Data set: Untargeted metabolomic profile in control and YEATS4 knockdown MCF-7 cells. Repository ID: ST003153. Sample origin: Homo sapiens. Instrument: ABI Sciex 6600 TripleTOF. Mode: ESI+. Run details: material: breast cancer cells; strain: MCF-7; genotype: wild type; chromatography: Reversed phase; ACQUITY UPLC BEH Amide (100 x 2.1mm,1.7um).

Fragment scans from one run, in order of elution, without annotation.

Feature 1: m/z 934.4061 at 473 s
strong (>30%): 934.4003
medium (5-30%): 204.0920 366.1523 371.1957 407.1985 428.0505 528.2160 758.3170 772.3288 822.9486

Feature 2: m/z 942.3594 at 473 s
strong (>30%): 70.0666 72.0843 174.0658 702.9412 789.3328 842.5201 842.7159 842.9159 934.4433 942.3647

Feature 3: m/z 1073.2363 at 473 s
strong (>30%): 1073.2449
medium (5-30%): 566.2142 646.1912 944.1948
weak (<5%): 184.0754 308.0859 613.1712 842.7037 842.9159 1054.0222

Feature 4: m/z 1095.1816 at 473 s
strong (>30%): 1095.1791
medium (5-30%): 1073.2356
weak (<5%): 239.7548 863.4776 956.0904 1000.3104 1023.9844 1054.4420 1091.7865 1092.2369

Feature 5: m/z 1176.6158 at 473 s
strong (>30%): 1095.0348 1095.1697 1095.3279 1095.4674 1176.6155
medium (5-30%): 174.8120 1094.7559 1094.8674 1095.6023 1095.8907

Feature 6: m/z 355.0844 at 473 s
strong (>30%): 66.0966 81.8963 84.0791 105.0636 108.0301 113.0417 147.0267 163.0450 235.0366 251.1060

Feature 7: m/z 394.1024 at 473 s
strong (>30%): 97.0546 182.0826
medium (5-30%): 86.0375 309.0660

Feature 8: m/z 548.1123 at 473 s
strong (>30%): 136.0653 182.0826 184.0792 293.0997 296.9595 334.0457 428.0505 432.0228 450.0251 539.1277

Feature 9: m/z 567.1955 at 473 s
strong (>30%): 179.0573 308.1057
medium (5-30%): 130.0530 131.0566 136.0653 233.0671 260.0930 309.0907 492.1266 567.2012

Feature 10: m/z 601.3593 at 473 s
strong (>30%): 213.1324 407.2439 601.3618
medium (5-30%): 70.0678 195.1238 310.1961 504.3037

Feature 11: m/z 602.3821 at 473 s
strong (>30%): 407.2382 408.2485
medium (5-30%): 213.1324 214.1327 310.1837 311.1920 504.2975 505.3047 547.8920
weak (<5%): 47.9684

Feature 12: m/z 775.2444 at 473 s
strong (>30%): 757.2492 775.2373
medium (5-30%): 72.0807 252.8125 274.1000 332.2527 355.0825 408.2513 550.1674 602.3616

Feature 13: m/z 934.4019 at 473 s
strong (>30%): 934.4046
medium (5-30%): 184.0792 204.0940 407.2042 528.2257 772.3679 775.2295 836.2213
weak (<5%): 142.0996 147.0659

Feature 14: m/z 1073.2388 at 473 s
strong (>30%): 1073.2402
medium (5-30%): 646.1769 934.3917
weak (<5%): 184.0773 324.0501 464.1465 566.2276 601.1757 944.1689 1055.2545

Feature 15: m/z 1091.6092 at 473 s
strong (>30%): 1073.2540 1091.6008
medium (5-30%): 204.1924 566.2343 646.1912 819.4529 1053.6117 1053.8215 1069.8359 1073.5718

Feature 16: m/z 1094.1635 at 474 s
strong (>30%): 1091.7448 1091.8840 1092.0372 1094.1608
medium (5-30%): 184.0830 1088.6729 1089.1459 1091.6008 1092.1813 1092.3206

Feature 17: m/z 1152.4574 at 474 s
strong (>30%): 325.1263 487.1819 649.2528 811.3025 1135.4423
medium (5-30%): 973.3804 1091.7448 1094.1560 1094.3699 1094.5559

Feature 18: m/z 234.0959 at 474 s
strong (>30%): 123.0593
medium (5-30%): 56.0513 80.0525 84.0482
weak (<5%): 106.0310

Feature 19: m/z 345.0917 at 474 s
strong (>30%): 122.0729 123.0578
medium (5-30%): 56.0492 80.0525 84.0456 126.0409 176.1338 224.0232 229.0894 345.0933

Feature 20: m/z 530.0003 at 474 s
strong (>30%): 97.0312 376.9365
medium (5-30%): 120.0873 136.0654 184.0774 206.0624 250.0982 280.9198 296.9596 529.9974

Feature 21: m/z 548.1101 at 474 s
strong (>30%): 136.0621 334.0432 428.0478 432.0258 437.1588
medium (5-30%): 184.0774 330.0764 335.1075 394.9474 413.0759

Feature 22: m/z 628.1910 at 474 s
strong (>30%): 84.0817 129.1076 226.1274 243.1507 297.0929 426.1396 453.3138 530.0007 554.8419 555.1896

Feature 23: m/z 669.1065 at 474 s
strong (>30%): 396.0011 628.3819 669.1013
medium (5-30%): 184.0831 231.0527 288.9880 320.9712 364.0204 594.0608 651.0807

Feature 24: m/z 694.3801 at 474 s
strong (>30%): 102.0575 184.0812 245.0829 316.1202 387.1631 487.2411 626.9559 669.1195
medium (5-30%): 81.9828 84.0417

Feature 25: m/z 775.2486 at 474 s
strong (>30%): 274.0978 355.0906 484.1377 550.1413 757.2341 775.2533
medium (5-30%): 86.0988 184.0850 362.3786 570.5500

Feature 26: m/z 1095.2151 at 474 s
strong (>30%): 1095.2120
medium (5-30%): 226.1570 247.1113 248.1595 274.0908 279.9008 757.2341 775.2650 775.4333 966.1597

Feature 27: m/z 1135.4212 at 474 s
strong (>30%): 325.1289 487.2039 649.2352 1095.0399 1095.1609 1095.3376 1095.4631
medium (5-30%): 184.0717 614.1950 811.3188

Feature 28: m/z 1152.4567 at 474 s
strong (>30%): 325.1264 487.1852 649.2459 811.3028 973.3633
medium (5-30%): 1135.4332 1152.4403
weak (<5%): 163.0648 289.1122

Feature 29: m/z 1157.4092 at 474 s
strong (>30%): 1157.4075
medium (5-30%): 325.1289 487.1852 649.2424 811.3108 973.3940 1135.4238
weak (<5%): 488.1877 613.1993 1152.4308

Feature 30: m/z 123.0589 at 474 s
strong (>30%): 80.0512
medium (5-30%): 42.0360 53.0415 78.0384 123.0578
weak (<5%): 50.0164 79.0447 82.0554 105.0464

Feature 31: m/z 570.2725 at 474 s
strong (>30%): 80.0500 246.1556 570.2681
medium (5-30%): 78.0359 184.0812 233.0522 243.0586 372.1957 390.1998 408.2259

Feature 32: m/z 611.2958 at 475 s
strong (>30%): 101.0718 102.0589 129.0692 130.0530 240.1054 258.1159 574.5753 574.8246 575.0706 607.3320

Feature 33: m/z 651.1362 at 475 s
strong (>30%): 651.1345
medium (5-30%): 101.0746 130.0546 184.0850 240.1054 318.1424 522.0875 574.8179 607.0792 633.1115

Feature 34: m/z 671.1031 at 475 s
strong (>30%): 397.9920 651.1237 671.1095
medium (5-30%): 85.9619 86.0975 126.0582 193.2458 194.1593 596.0766 653.0939

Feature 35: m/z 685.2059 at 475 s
strong (>30%): 184.0755 222.0943 231.0527 355.0880 409.1066 429.0981 430.1234 538.1494 671.1132 685.2142

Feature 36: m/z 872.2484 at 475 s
strong (>30%): 86.1001 184.0812 201.1235 211.1531 216.8726 356.0897 550.1380 707.5956 843.3162 855.2548

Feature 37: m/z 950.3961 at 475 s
strong (>30%): 950.4023
medium (5-30%): 252.7322 366.1579 387.1742 423.2000 528.2065 702.0885 788.3345 839.0485 842.3165

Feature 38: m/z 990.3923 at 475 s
strong (>30%): 325.1289 487.1884 649.2459
medium (5-30%): 184.0793 237.1377 613.2202 751.6292 811.3068 950.4109 973.3633

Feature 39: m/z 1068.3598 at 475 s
strong (>30%): 69.9620 139.1366 184.0774 243.1791 245.0389 282.0657 325.1213 487.1884 613.1923 649.2531

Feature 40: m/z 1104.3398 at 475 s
strong (>30%): 1073.2268 1104.3375
medium (5-30%): 78.0123 184.0812 196.8080 204.0941 227.9719 318.7794 333.9534 1068.3705

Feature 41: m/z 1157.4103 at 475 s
strong (>30%): 1157.4170
weak (<5%): 184.0869 194.2180 296.7151 402.7105 438.2584 487.1759 636.9540 1104.3842 1104.5944

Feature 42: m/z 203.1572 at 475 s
strong (>30%): 70.0667
medium (5-30%): 46.0663 71.0619 72.0820 88.0898 116.0742 158.1370

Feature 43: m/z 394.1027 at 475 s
strong (>30%): 97.0547 182.0847
medium (5-30%): 309.0688 394.1019

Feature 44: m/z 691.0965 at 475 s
strong (>30%): 184.0756
medium (5-30%): 86.0975 97.0547 182.0885 262.1530 322.9282 394.1046 433.0696 691.0912
weak (<5%): 134.0322

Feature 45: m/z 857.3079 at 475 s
strong (>30%): 857.3074
medium (5-30%): 839.2933
weak (<5%): 70.0643 72.0844 120.0812 184.0775 185.0837 259.0992 282.3185 295.1028

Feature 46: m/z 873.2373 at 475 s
strong (>30%): 550.1515 855.2224 857.3156 873.2396
medium (5-30%): 70.0655 72.0844 184.0794 611.1724 726.2068 814.7936

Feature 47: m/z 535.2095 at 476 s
strong (>30%): 130.0547 148.0630 277.1147 406.1588 535.2131
medium (5-30%): 168.0720 214.0733 259.1037 343.1278 388.1540

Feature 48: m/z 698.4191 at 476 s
strong (>30%): 504.3043 698.4183
medium (5-30%): 70.0655 310.1890 407.2386 601.3486
weak (<5%): 104.1123 184.0832 199.8540 295.1124

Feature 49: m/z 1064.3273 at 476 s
strong (>30%): 1052.5547 1058.5543 1058.8790
medium (5-30%): 63.9784 184.0794 345.1953 375.3776 698.4183 893.4724 893.9724

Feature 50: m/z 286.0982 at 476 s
strong (>30%): 86.0976 184.9748 209.0104
medium (5-30%): 52.0747 71.0773 104.1123 182.9961 184.0814 227.0204 268.0866

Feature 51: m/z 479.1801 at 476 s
strong (>30%): 46.9596 84.0702 130.0532 177.0360 216.1325 235.0304 252.0849 364.0851 380.1360 451.1116

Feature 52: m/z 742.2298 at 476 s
strong (>30%): 613.1790
medium (5-30%): 70.0726 355.0936 484.1382 529.9818 538.1401 545.9963 595.1751 667.2166 724.2126

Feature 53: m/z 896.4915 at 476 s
strong (>30%): 896.4873
weak (<5%): 104.0564 184.0776 292.1264 316.1205 484.1258 613.2034 742.2351 813.6711 847.1331

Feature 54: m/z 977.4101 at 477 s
strong (>30%): 896.4747 896.8071
medium (5-30%): 247.1071 355.1360 414.1853 450.1987 528.2103 815.3597 896.1339 959.4146

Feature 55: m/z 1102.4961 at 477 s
strong (>30%): 1102.5085
medium (5-30%): 184.0814 269.2683 528.2200 613.1895 977.3979 977.5385 1099.1001
weak (<5%): 251.1486 254.8100

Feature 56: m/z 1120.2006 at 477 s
strong (>30%): 613.1721 1102.4852 1120.1993
medium (5-30%): 184.0814 595.1614 732.1577 909.9014 1101.1324 1102.1119 1102.7793

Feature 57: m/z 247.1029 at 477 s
strong (>30%): 136.0655
weak (<5%): 119.0394

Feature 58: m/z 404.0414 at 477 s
strong (>30%): 112.0548
medium (5-30%): 97.0326 136.0622 184.0795 190.0786 367.0866
weak (<5%): 95.0261 112.9403 124.0201 152.0432

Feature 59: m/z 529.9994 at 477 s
strong (>30%): 97.0312 136.0655 250.1074 280.9036 296.9648 348.0868 376.9423 410.0286 428.0540 530.0045

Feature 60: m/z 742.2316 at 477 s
strong (>30%): 613.1825 742.2274
medium (5-30%): 72.0820 84.0457 129.1093 231.0508 355.0883 484.1443 538.1337 724.2391

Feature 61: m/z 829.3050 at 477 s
strong (>30%): 814.7859 815.1189
medium (5-30%): 70.0655 172.0158 181.1056 288.3102 811.2996 815.2313 815.4641 829.3118

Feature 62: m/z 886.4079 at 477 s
strong (>30%): 55.9430 70.0632 72.0796 86.1002 185.0953 201.0181 204.0903 247.9274 270.0830 829.2996

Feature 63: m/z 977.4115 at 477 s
strong (>30%): 977.4111
medium (5-30%): 184.0852 355.1413 414.1796 450.1987 528.2039 815.3677 959.4102
weak (<5%): 204.0883 242.7872

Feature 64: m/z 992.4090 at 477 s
strong (>30%): 992.4023
medium (5-30%): 204.0903 429.1742 465.2014 528.2200 722.4324 830.3604 894.1450 974.4344 977.3803

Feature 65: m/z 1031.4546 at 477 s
strong (>30%): 1031.4692
medium (5-30%): 60.9859 70.0667 136.0655 428.0511 429.0577 437.0123 992.4111 992.5529 1003.7017

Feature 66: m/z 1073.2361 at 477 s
strong (>30%): 1073.2325
medium (5-30%): 566.2217 646.1992 1031.4423
weak (<5%): 147.9690 184.0814 428.0453 464.1532 944.1875 1055.2332

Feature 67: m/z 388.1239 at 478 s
strong (>30%): 84.0484 101.0635 111.0501 129.0583 130.0597 133.0871 147.0697 177.0343 231.0510 243.0482

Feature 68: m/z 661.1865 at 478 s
strong (>30%): 70.0668 74.0655 86.0938 120.0845 256.0839 308.1040 508.2800 532.1329 573.8660
medium (5-30%): 157.0258

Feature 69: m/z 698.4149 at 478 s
strong (>30%): 504.3082 698.4231
medium (5-30%): 86.1016 286.1478 310.1920 407.2449 601.3633
weak (<5%): 70.0656 72.0833 74.0631

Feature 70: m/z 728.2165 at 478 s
strong (>30%): 599.1837 698.4231 728.2090
medium (5-30%): 44.9854 70.0656 205.0976 404.0295 427.1013 504.3051 653.1708

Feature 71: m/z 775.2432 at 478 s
strong (>30%): 484.1480 728.2015 757.2125 775.2432
medium (5-30%): 155.0893 274.1007 421.0901 550.1523 628.0063 628.1860

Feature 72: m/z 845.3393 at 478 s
strong (>30%): 180.0935
medium (5-30%): 845.3516
weak (<5%): 775.2471

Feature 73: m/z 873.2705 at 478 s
strong (>30%): 873.2700
medium (5-30%): 180.0973 184.0740 669.1937 744.2168 798.2319 855.2648
weak (<5%): 72.0845 104.0537 416.3509

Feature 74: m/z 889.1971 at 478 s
strong (>30%): 316.1259 387.1640

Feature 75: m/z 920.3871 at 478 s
strong (>30%): 889.1564 889.4875
medium (5-30%): 888.8212 889.8187 920.3950
weak (<5%): 528.2174

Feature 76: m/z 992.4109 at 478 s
strong (>30%): 992.4124
medium (5-30%): 366.1533 465.2019 485.4012 528.2174 830.3573 920.4504 989.3245
weak (<5%): 153.0588 204.0965

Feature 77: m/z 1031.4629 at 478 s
strong (>30%): 992.4124 1031.4661
medium (5-30%): 190.9498 211.9855 284.7019 303.8536 332.8404 428.0545 458.4940 557.7402

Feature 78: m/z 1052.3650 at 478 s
strong (>30%): 180.0935 873.2742 1052.3557
medium (5-30%): 204.0945 992.3105 1014.9588 1031.4706
weak (<5%): 145.0130 162.9359 217.8365

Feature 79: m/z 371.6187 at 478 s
strong (>30%): 74.0087 84.0484 101.0593 129.0616 130.0517 147.0850 177.0381 231.0617 235.0285 355.0834

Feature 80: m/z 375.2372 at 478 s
strong (>30%): 100.0784 169.1015 375.2366
medium (5-30%): 60.0839 117.1047 127.0894 187.1162 228.1846 246.1870
weak (<5%): 58.0684

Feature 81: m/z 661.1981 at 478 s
strong (>30%): 120.0860 308.1040 375.2339 508.2800 508.7839
medium (5-30%): 70.0679 86.1016 228.1867 356.1621 515.2712

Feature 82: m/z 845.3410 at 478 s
strong (>30%): 180.0954
medium (5-30%): 845.3394

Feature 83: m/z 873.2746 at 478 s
strong (>30%): 873.2617
medium (5-30%): 180.1011 184.0816 492.1278 551.9800 732.2194 744.2245 798.2358 845.2291 855.2567

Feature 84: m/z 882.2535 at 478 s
strong (>30%): 738.2021 755.2222 873.2783 873.5483
medium (5-30%): 70.0656 204.0905 613.1797 680.1887 838.3015 873.8058

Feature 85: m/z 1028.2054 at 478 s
strong (>30%): 86.0925 184.0778 196.2253 226.1089 311.2126 613.1658 755.2454 849.3116 882.2010 882.3763

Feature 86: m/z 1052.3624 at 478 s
strong (>30%): 180.0935 873.2742 1052.3602
medium (5-30%): 1028.5884 1028.8273 1030.4462 1037.9531
weak (<5%): 184.8910 200.1664 240.2344

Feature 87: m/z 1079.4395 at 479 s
strong (>30%): 184.0721 204.0905 361.2513 528.2109 552.2277 788.3994 917.3660 968.6140 997.0221 1052.3876

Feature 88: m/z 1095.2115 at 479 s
strong (>30%): 1095.2144
medium (5-30%): 265.2778 420.0958 613.1832 836.7885 871.5183 966.2054 979.1881 1077.2108 1079.4629

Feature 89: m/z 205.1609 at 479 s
strong (>30%): 83.0528 84.0844 100.0784 110.0659 128.0784 130.1255
medium (5-30%): 55.0574 60.0850 71.0513 82.0670

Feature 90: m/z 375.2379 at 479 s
strong (>30%): 100.0784 375.2394
medium (5-30%): 58.0662 60.0807 117.1063 127.0894 169.1015 228.1804 246.1892
weak (<5%): 187.1105

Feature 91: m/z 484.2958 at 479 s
strong (>30%): 375.2394 484.2934
medium (5-30%): 100.0812 117.1017 169.1015 177.0418 228.1804 231.0489 235.0329 355.0941

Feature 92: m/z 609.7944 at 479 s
strong (>30%): 147.0765 184.0797 221.0969 281.0547 296.1472 351.2381 355.0862 484.2965 600.8052 601.2910

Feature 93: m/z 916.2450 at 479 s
strong (>30%): 221.1011 485.2495 565.5973 610.1282 792.2041 818.0276 818.2286 916.2428
medium (5-30%): 170.9340 175.0448

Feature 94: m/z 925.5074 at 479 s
strong (>30%): 120.0861 184.0759 228.1380 230.1334 268.8883 844.9391 916.2258 916.9150 917.4598 922.4300

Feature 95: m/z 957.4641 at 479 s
strong (>30%): 913.4161 925.2877 925.4758
medium (5-30%): 827.8808 914.4357 918.3540 924.8987 925.0740 925.6896 925.8864

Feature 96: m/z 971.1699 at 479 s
strong (>30%): 708.7341 709.0634 731.7442 738.0876 755.4193 755.7476 785.1000 785.4387 785.7736
medium (5-30%): 676.0460

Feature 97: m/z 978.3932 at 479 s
strong (>30%): 978.3968
medium (5-30%): 451.1719 528.2013 708.7229 785.1079 971.4110 971.5555 971.6738 971.7834
weak (<5%): 204.0986

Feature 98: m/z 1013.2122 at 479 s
strong (>30%): 971.4022 978.4012
medium (5-30%): 451.2018 528.2175 627.3445 718.4048 755.3961 774.9421 902.6763 902.8494

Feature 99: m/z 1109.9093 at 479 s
strong (>30%): 1109.9094
weak (<5%): 902.8832 971.2884 971.5424 971.6563 1007.5269 1010.2051 1010.3570 1010.5268 1106.7512

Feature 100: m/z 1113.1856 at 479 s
strong (>30%): 1109.9000 1110.0358 1110.1903 1110.3214 1110.4854 1113.1892
medium (5-30%): 1109.7549 1110.6165 1110.7570
weak (<5%): 1095.1727
